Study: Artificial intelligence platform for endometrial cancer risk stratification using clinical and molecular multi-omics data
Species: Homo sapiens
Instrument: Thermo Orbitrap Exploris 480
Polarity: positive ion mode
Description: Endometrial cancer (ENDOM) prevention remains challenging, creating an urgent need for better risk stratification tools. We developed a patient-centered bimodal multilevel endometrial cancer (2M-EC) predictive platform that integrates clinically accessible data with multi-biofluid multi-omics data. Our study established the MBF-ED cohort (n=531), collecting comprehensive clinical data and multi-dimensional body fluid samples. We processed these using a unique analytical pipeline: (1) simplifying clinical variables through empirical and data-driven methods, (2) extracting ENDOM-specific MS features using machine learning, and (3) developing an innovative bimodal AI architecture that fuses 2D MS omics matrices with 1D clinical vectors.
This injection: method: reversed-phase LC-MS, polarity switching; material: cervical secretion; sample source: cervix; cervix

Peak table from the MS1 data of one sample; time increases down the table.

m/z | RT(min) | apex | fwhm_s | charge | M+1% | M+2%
116.107 | 0.91 | 8.9e5 | 12 | - | - | -
271.965 | 0.91 | 5.7e5 | 7 | - | - | -
199.991 | 0.91 | 5.1e5 | 8 | - | - | -
70.013 | 0.92 | 4.6e6 | 5 | - | - | -
82.014 | 0.92 | 2.4e6 | 5 | - | - | -
83.037 | 0.92 | 8.0e5 | 6 | - | - | -
98.512 | 0.92 | 6.3e5 | 13 | - | - | -
178.009 | 0.92 | 6.2e5 | 8 | - | - | -
157.080 | 0.93 | 5.8e5 | 33 | - | - | -
130.097 | 0.94 | 6.0e5 | 41 | - | - | -
158.092 | 0.95 | 1.0e6 | 46 | - | - | -
170.092 | 0.95 | 7.7e5 | 40 | - | - | -
180.904 | 0.95 | 7.7e5 | 10 | - | - | -
172.045 | 0.96 | 8.4e5 | 11 | - | - | -
91.045 | 0.96 | 7.5e5 | 13 | - | - | -
70.013 | 0.97 | 5.3e6 | 2 | - | - | -
98.975 | 0.97 | 3.3e6 | 17 | - | - | -
110.071 | 0.97 | 3.1e6 | 38 | - | - | -
82.014 | 0.97 | 2.6e6 | 31 | - | - | -
176.122 | 0.97 | 2.1e6 | 50 | - | - | -
100.024 | 0.97 | 1.8e6 | 32 | 1 | 14 | 19
97.991 | 0.97 | 1.6e6 | 25 | - | - | -
164.930 | 0.97 | 1.3e6 | 14 | - | - | -
83.038 | 0.97 | 7.7e5 | 7 | - | - | -
88.023 | 0.98 | 2.5e6 | 11 | - | - | -
90.526 | 0.98 | 1.8e6 | 19 | - | - | -
83.536 | 0.98 | 9.8e5 | 16 | - | - | -
188.023 | 0.98 | 8.5e5 | 16 | - | - | -
87.004 | 0.98 | 8.5e5 | 17 | - | - | -
219.083 | 0.98 | 8.4e5 | 14 | - | - | -
123.040 | 0.98 | 5.8e5 | 13 | - | - | -
79.520 | 1.00 | 6.3e5 | 18 | - | - | -
72.028 | 1.01 | 1.2e6 | 38 | - | - | -
71.530 | 1.02 | 1.1e6 | 16 | - | - | -
154.035 | 1.02 | 7.5e5 | 15 | - | - | -
88.112 | 1.02 | 7.2e5 | 13 | - | - | -
70.013 | 1.03 | 5.0e6 | 12 | - | - | -
137.071 | 1.03 | 6.5e5 | 42 | - | - | -
298.958 | 1.03 | 5.9e5 | 11 | - | - | -
170.012 | 1.03 | 5.6e5 | 17 | - | - | -
124.024 | 1.04 | 2.8e6 | 8 | - | - | -
259.010 | 1.06 | 1.7e6 | 11 | - | - | -
353.013 | 1.07 | 1.0e6 | 9 | - | - | -
150.977 | 1.07 | 7.1e5 | 11 | - | - | -
241.000 | 1.08 | 1.1e6 | 10 | - | - | -
173.029 | 1.08 | 9.0e5 | 17 | - | - | -
496.340 | 1.08 | 8.2e5 | 3 | - | - | -
231.170 | 1.08 | 5.9e5 | 13 | - | - | -
260.081 | 1.08 | 5.6e5 | 11 | - | - | -
243.033 | 1.08 | 5.3e5 | 9 | - | - | -
207.018 | 1.11 | 1.1e6 | 16 | - | - | -
197.101 | 1.11 | 9.9e5 | 31 | - | - | -
210.989 | 1.11 | 8.6e5 | 15 | - | - | -
282.063 | 1.11 | 5.3e5 | 13 | - | - | -
189.007 | 1.12 | 2.2e6 | 16 | - | - | -
284.096 | 1.12 | 5.2e5 | 11 | - | - | -
176.066 | 1.13 | 4.9e6 | 15 | - | - | -
300.073 | 1.13 | 1.1e6 | 13 | 1 | 14 | -
229.000 | 1.13 | 8.9e5 | 13 | - | - | -
192.040 | 1.13 | 6.4e5 | 17 | - | - | -
323.003 | 1.13 | 6.4e5 | 9 | - | - | -
195.011 | 1.13 | 6.3e5 | 16 | - | - | -
278.091 | 1.15 | 1.2e6 | 11 | - | - | -
119.019 | 1.16 | 2.8e6 | 15 | - | - | -
154.084 | 1.16 | 1.2e6 | 11 | - | - | -
214.092 | 1.17 | 1.2e6 | 13 | - | - | -
541.174 | 1.17 | 8.3e5 | 5 | - | - | -
349.169 | 1.17 | 8.3e5 | 4 | 2 | 38 | -
319.154 | 1.17 | 8.1e5 | 11 | - | - | -
120.081 | 1.18 | 3.9e6 | 3 | - | - | -
176.116 | 1.18 | 5.5e5 | 40 | - | - | -
136.062 | 1.19 | 2.0e6 | 13 | - | - | -
232.103 | 1.19 | 2.0e6 | 12 | 1 | 20 | 15
270.063 | 1.19 | 6.4e5 | 10 | - | - | -
236.074 | 1.19 | 5.9e5 | 12 | - | - | -
248.081 | 1.21 | 2.2e6 | 9 | 1 | 8 | -
232.155 | 1.21 | 1.5e6 | 25 | - | - | -
246.043 | 1.21 | 8.7e5 | 10 | - | - | -
136.076 | 1.22 | 5.1e6 | 10 | - | - | -
218.139 | 1.22 | 3.7e6 | 9 | 1 | 12 | -
169.036 | 1.22 | 3.4e6 | 11 | - | - | -
230.070 | 1.22 | 2.7e6 | 11 | 1 | 11 | -
84.081 | 1.22 | 2.3e6 | 7 | - | - | -
144.032 | 1.22 | 1.9e6 | 59 | - | - | -
226.045 | 1.22 | 1.4e6 | 13 | - | - | -
119.049 | 1.22 | 1.4e6 | 9 | - | - | -
147.044 | 1.22 | 1.3e6 | 9 | - | - | -
124.024 | 1.23 | 4.3e6 | 10 | - | - | -
123.044 | 1.23 | 2.3e6 | 10 | - | - | -
88.023 | 1.23 | 2.2e6 | 8 | - | - | -
264.072 | 1.23 | 5.7e5 | 11 | - | - | -
288.076 | 1.24 | 5.9e5 | 12 | - | - | -
161.041 | 1.24 | 5.0e5 | 95 | - | - | -
204.063 | 1.25 | 2.4e6 | 11 | - | - | -
91.054 | 1.25 | 8.9e5 | 13 | - | - | -
179.077 | 1.25 | 6.9e5 | 27 | - | - | -
163.968 | 1.25 | 5.3e5 | 25 | - | - | -
160.046 | 1.26 | 1.1e6 | 53 | - | - | -
280.049 | 1.26 | 8.6e5 | 9 | - | - | -
70.065 | 1.26 | 6.3e5 | 14 | - | - | -
